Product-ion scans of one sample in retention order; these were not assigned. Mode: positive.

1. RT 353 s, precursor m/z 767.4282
# m/z	norm. int.
211.142	12
217.133	17
227.103	25
228.133	16
229.155	20
245.114	100
310.212	12
342.181	19
344.184	41
381.214	14
409.208	19
455.264	21
472.293	12
508.274	19
555.330	13
583.323	53
584.322	19
710.423	19

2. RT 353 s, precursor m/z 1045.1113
# m/z	norm. int.
199.108	13
211.144	9
227.105	30
229.118	9
230.116	9
245.115	25
247.131	8
342.180	9
344.181	100
345.185	24
455.265	13
472.242	8
583.321	34
584.325	14
638.352	9
926.499	29
927.519	11
990.535	8

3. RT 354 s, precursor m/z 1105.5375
# m/z	norm. int.
226.154	2
227.105	7
229.155	2
245.117	3
344.182	31
345.185	5
454.237	2
455.263	2
583.319	10
584.323	3
891.499	3
926.495	7
927.503	5
1032.608	3
1084.550	9
1085.552	9
1086.560	4
1105.534	100

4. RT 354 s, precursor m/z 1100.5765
# m/z	norm. int.
227.103	7
245.116	6
337.224	6
344.183	21
345.188	6
365.218	8
455.268	5
583.326	11
594.321	5
609.345	6
719.339	5
839.422	5
926.496	5
1055.556	5
1083.552	100
1084.555	67
1085.556	18
1086.563	5

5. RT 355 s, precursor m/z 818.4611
# m/z	norm. int.
183.149	14
199.108	29
211.143	19
227.102	50
229.119	32
229.154	24
245.125	20
247.129	16
310.215	19
342.180	13
344.181	100
345.187	25
455.269	19
583.325	35
584.331	14
611.354	18
710.424	37
711.426	14

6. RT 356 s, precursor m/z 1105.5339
# m/z	norm. int.
199.108	3
227.102	5
229.153	3
308.198	3
344.182	20
345.185	7
455.268	3
583.323	7
638.350	3
926.504	6
927.485	3
990.548	3
991.042	3
1084.556	10
1085.553	7
1086.554	4
1103.567	4
1105.535	100

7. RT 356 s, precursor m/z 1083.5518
# m/z	norm. int.
227.103	14
245.120	11
337.227	11
342.181	7
344.181	85
345.185	17
365.221	12
455.265	9
583.323	38
584.327	12
609.339	11
638.352	19
848.451	18
926.501	35
927.495	19
1032.613	21
1033.610	13
1083.553	100

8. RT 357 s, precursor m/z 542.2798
# m/z	norm. int.
120.077	23
136.075	87
155.081	43
183.150	65
185.093	20
213.088	100
217.135	45
245.125	26
252.134	30
261.119	19
284.161	24
302.150	31
312.157	98
313.157	21
337.225	38
365.216	19
447.216	22
475.224	27

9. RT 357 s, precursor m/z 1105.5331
# m/z	norm. int.
183.148	1
227.104	2
229.155	1
245.115	1
308.196	1
344.183	6
345.184	2
583.325	1
638.354	2
848.458	1
926.495	3
990.551	1
1083.537	1
1084.547	6
1085.560	7
1086.565	3
1103.575	2
1105.533	100

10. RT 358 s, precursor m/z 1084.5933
# m/z	norm. int.
227.104	20
337.224	32
344.181	100
345.187	18
365.216	39
577.295	27
583.324	51
584.332	17
609.337	29
638.346	31
676.361	18
719.345	19
839.441	18
926.493	53
927.506	16
1032.615	23
1033.603	17
1055.561	16

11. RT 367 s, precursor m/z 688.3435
# m/z	norm. int.
116.067	11
183.148	77
184.153	7
211.144	100
229.153	9
250.061	8
268.071	42
326.209	21
326.299	5
327.213	6
335.149	96
336.158	19
363.145	48
364.150	21
399.212	6
415.219	5
437.193	23
460.195	20

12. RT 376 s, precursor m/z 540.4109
# m/z	norm. int.
125.100	6
137.093	4
212.981	3
223.133	4
229.016	4
254.256	5
266.113	4
276.047	6
281.296	9
282.279	100
283.285	27
284.288	6
299.301	12
300.306	10
311.311	8
329.255	4
434.218	4
538.544	3

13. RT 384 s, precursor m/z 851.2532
# m/z	norm. int.
167.056	14
223.065	12
239.096	18
285.012	23
297.085	15
299.062	39
300.061	14
341.017	13
342.019	15
355.071	100
356.071	32
357.064	16
359.028	40
360.039	16
371.099	34
372.099	18
429.086	20
430.086	20

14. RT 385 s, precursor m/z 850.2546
# m/z	norm. int.
223.062	33
225.043	17
239.101	7
281.049	14
285.009	18
299.064	27
341.014	11
355.070	100
356.069	49
357.072	14
359.024	29
371.102	32
372.096	8
373.089	12
429.087	28
430.094	12
445.117	22
551.505	8

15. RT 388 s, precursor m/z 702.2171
# m/z	norm. int.
223.064	42
225.046	16
266.995	9
281.052	15
285.010	22
297.084	11
299.064	51
341.020	18
343.016	9
355.071	100
356.069	26
357.067	23
359.027	23
360.028	11
361.027	11
371.102	31
429.090	20
430.089	10

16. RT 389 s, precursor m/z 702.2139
# m/z	norm. int.
167.053	12
223.062	40
225.044	17
267.000	15
281.052	15
285.011	23
297.081	10
299.062	43
300.064	13
341.018	21
355.071	100
356.070	31
357.069	19
359.028	29
360.032	11
371.101	26
429.088	20
430.088	10

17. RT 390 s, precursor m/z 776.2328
# m/z	norm. int.
223.065	31
225.044	14
266.996	12
281.050	13
285.009	20
299.063	48
300.061	13
341.020	16
355.070	100
356.070	48
357.068	17
359.028	32
360.029	11
371.103	30
372.102	13
373.098	11
429.087	21
430.090	11

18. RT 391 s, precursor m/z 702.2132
# m/z	norm. int.
167.053	9
223.064	37
225.043	27
266.999	13
281.051	18
285.008	40
297.082	12
299.061	39
300.062	9
341.017	21
355.070	100
356.071	35
357.069	14
359.030	38
360.030	13
371.100	25
372.103	9
429.089	22

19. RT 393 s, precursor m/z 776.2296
# m/z	norm. int.
167.054	11
223.062	29
225.045	14
281.049	22
285.010	25
286.007	9
297.082	9
299.063	42
300.061	8
341.018	16
355.070	100
356.071	36
357.067	15
359.029	32
360.024	10
371.103	29
372.106	8
429.090	25

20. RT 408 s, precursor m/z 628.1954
# m/z	norm. int.
167.055	8
223.064	52
224.066	10
225.044	27
267.000	15
281.051	17
285.009	35
286.009	7
299.062	40
300.061	11
341.017	12
355.070	100
356.072	29
357.068	16
359.029	19
371.100	17
372.102	7
429.090	9

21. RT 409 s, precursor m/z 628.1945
# m/z	norm. int.
167.056	12
207.032	12
223.063	55
224.062	10
225.043	33
226.046	8
267.001	27
281.050	18
285.010	40
299.062	55
300.064	9
355.070	100
356.070	36
357.067	15
359.029	24
371.102	17
372.105	9
429.090	10

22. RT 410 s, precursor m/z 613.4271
# m/z	norm. int.
223.060	6
224.070	3
225.038	7
241.097	3
281.053	4
285.010	7
287.009	4
299.058	6
310.322	4
355.065	14
356.080	5
356.156	3
359.033	5
420.988	4
429.097	5
555.431	8
556.422	3
613.428	100

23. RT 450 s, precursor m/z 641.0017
# m/z	norm. int.
129.101	84
153.055	45
158.052	38
200.066	38
217.081	50
231.031	50
264.915	38
305.901	43
308.977	40
323.039	44
325.228	41
333.130	61
334.185	38
369.193	41
496.245	43
602.028	100
604.041	42
610.308	70

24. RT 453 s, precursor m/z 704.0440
# m/z	norm. int.
130.088	5
219.111	5
455.079	5
484.293	5
531.922	5
542.905	5
549.297	6
581.997	5
597.796	5
602.030	10
622.017	5
644.012	100
645.010	33
666.327	5
684.426	5

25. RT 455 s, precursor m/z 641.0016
# m/z	norm. int.
86.097	35
125.990	32
258.965	33
300.932	38
396.876	39
486.997	33
529.787	36
602.025	100
603.042	69
624.668	32

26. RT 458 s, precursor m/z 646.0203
# m/z	norm. int.
215.922	6
220.932	5
242.116	6
305.968	6
324.037	5
336.948	6
386.925	8
390.014	6
406.984	6
602.008	6
644.008	100
646.017	10

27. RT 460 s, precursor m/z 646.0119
# m/z	norm. int.
155.079	6
214.118	6
366.940	6
416.473	8
416.907	5
440.855	5
643.947	13
644.013	100

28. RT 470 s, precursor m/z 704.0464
# m/z	norm. int.
149.021	5
284.745	3
327.033	4
602.010	12
643.941	4
644.008	100
645.022	17

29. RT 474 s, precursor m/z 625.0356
# m/z	norm. int.
393.972	3
415.973	2
455.987	3
475.993	3
477.990	5
540.008	12
541.011	3
558.015	5
622.030	100
623.032	31

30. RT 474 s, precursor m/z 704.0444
# m/z	norm. int.
140.072	6
176.069	5
220.116	4
357.966	5
378.947	6
384.852	4
392.894	5
430.961	6
451.258	5
542.012	4
577.924	4
602.016	5
602.118	4
622.034	7
644.013	100
645.017	32
678.757	4
684.024	4

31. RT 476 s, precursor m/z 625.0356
# m/z	norm. int.
393.972	3
413.978	2
455.987	3
475.993	3
477.988	5
540.007	14
541.008	3
558.016	3
622.029	100
623.032	32

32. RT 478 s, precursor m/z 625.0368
# m/z	norm. int.
393.970	4
455.989	3
475.994	3
477.990	6
540.006	11
541.010	3
558.017	4
622.029	100
623.032	32

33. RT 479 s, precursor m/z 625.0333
# m/z	norm. int.
393.972	3
413.977	2
415.972	2
455.988	3
475.991	3
477.989	5
540.006	12
541.011	3
558.017	4
622.029	100
623.031	33

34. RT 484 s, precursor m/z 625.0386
# m/z	norm. int.
393.971	3
455.989	2
475.996	3
477.990	5
540.006	14
541.009	2
558.016	4
622.028	100
623.032	31

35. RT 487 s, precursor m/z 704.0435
# m/z	norm. int.
185.045	3
410.888	3
424.851	4
434.880	4
456.978	4
462.835	4
497.820	4
526.298	4
570.953	7
602.006	4
644.010	100
645.017	10

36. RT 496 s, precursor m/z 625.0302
# m/z	norm. int.
393.972	3
413.975	2
455.988	2
475.994	3
477.990	5
540.007	11
541.011	3
558.018	4
622.029	100
623.032	32

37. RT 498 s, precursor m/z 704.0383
# m/z	norm. int.
332.963	5
439.079	3
461.865	3
515.951	6
602.045	6
644.010	100
645.012	17
646.018	7
685.988	3

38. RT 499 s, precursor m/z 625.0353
# m/z	norm. int.
393.972	3
455.986	2
475.994	4
477.990	5
540.006	13
541.008	3
558.016	4
622.029	100
623.032	31

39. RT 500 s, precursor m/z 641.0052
# m/z	norm. int.
162.049	35
164.990	46
264.964	37
331.904	50
388.847	38
413.109	44
602.028	100

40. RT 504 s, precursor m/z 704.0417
# m/z	norm. int.
84.080	5
84.959	5
167.028	5
282.999	5
518.011	4
596.805	4
602.035	7
644.010	100
644.182	5
644.967	5
645.018	22
661.956	4
677.988	4

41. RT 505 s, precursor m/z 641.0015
# m/z	norm. int.
444.787	47
447.521	50
476.008	35
540.008	46
541.997	46
552.946	39
582.015	37
602.021	100
603.015	42

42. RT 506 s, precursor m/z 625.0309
# m/z	norm. int.
393.971	3
413.975	2
415.972	2
455.989	2
475.993	3
477.990	5
540.006	12
541.008	3
558.019	4
622.029	100
623.032	31

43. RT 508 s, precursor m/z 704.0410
# m/z	norm. int.
175.030	5
205.059	6
443.935	5
474.842	6
602.038	19
623.042	5
624.012	5
643.875	5
644.017	100
645.022	19
645.949	7
678.764	5

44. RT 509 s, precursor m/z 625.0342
# m/z	norm. int.
393.970	3
455.987	3
475.995	3
477.990	4
540.006	12
541.010	3
558.019	4
622.029	100
623.032	32

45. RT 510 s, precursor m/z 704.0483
# m/z	norm. int.
348.952	5
466.143	6
507.982	6
590.770	5
602.026	11
644.011	100
645.010	14
648.482	5
677.984	6
681.947	6

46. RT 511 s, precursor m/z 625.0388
# m/z	norm. int.
393.974	3
455.988	3
475.994	3
477.990	5
540.006	11
541.008	3
558.015	4
622.029	100
623.032	32

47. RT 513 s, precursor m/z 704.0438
# m/z	norm. int.
84.082	6
84.961	5
295.168	5
428.970	4
472.717	5
554.730	4
601.977	6
602.025	7
603.010	7
644.010	100
645.023	23
657.995	6

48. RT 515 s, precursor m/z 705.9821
# m/z	norm. int.
84.078	4
168.993	3
452.920	4
476.895	3
480.927	4
482.872	4
513.436	3
582.011	4
602.023	4
622.028	12
643.929	4
644.012	100
645.018	16
685.971	5

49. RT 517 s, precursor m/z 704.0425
# m/z	norm. int.
156.987	5
169.102	5
282.066	5
360.911	4
444.829	4
473.910	4
602.023	12
622.025	10
640.595	5
642.337	5
644.013	100
645.014	21

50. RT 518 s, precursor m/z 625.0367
# m/z	norm. int.
393.972	4
455.990	3
475.993	3
477.990	5
540.006	11
541.009	3
558.016	4
622.029	100
623.033	32

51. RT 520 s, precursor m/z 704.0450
# m/z	norm. int.
84.081	9
358.973	6
402.225	5
424.058	6
425.981	6
440.797	6
475.997	5
545.803	6
644.009	100
645.017	21

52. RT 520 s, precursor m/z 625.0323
# m/z	norm. int.
331.953	3
393.972	4
413.976	2
455.988	3
475.996	4
477.991	5
540.007	15
541.011	4
558.018	4
622.029	100
623.033	34

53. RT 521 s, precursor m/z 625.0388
# m/z	norm. int.
393.969	4
413.975	2
455.985	3
475.993	3
477.988	5
540.005	12
541.010	3
558.018	4
622.029	100
623.031	33

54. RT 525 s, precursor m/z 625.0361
# m/z	norm. int.
393.972	3
415.975	2
455.985	2
475.995	3
477.989	5
540.005	13
541.010	3
558.018	5
622.029	100
623.032	32

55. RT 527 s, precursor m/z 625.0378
# m/z	norm. int.
393.971	4
475.994	3
477.990	5
540.007	12
541.009	3
558.019	4
622.029	100
623.032	32

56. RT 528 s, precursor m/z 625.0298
# m/z	norm. int.
393.973	3
413.977	3
455.987	3
475.994	3
477.990	5
540.006	13
541.009	3
558.017	5
622.029	100
623.032	33

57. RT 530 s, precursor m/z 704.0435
# m/z	norm. int.
127.989	6
334.932	4
420.960	4
422.877	5
461.204	5
595.962	4
602.027	9
622.040	5
643.926	4
644.014	100
645.014	28
657.996	4

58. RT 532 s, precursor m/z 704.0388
# m/z	norm. int.
84.959	6
333.986	4
402.886	4
473.980	4
519.153	5
522.873	5
582.016	4
602.022	20
622.023	5
643.895	4
644.008	100
645.020	11

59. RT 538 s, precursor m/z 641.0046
# m/z	norm. int.
188.956	52
451.651	44
455.978	48
518.001	71
542.006	61
582.013	60
602.021	100

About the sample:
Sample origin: Staphylococcus aureus
Instrument: impact
Method: positive polarity, MS2
Time: 0.5 h
Strain: LAC
Medium: CA-MHB
Project: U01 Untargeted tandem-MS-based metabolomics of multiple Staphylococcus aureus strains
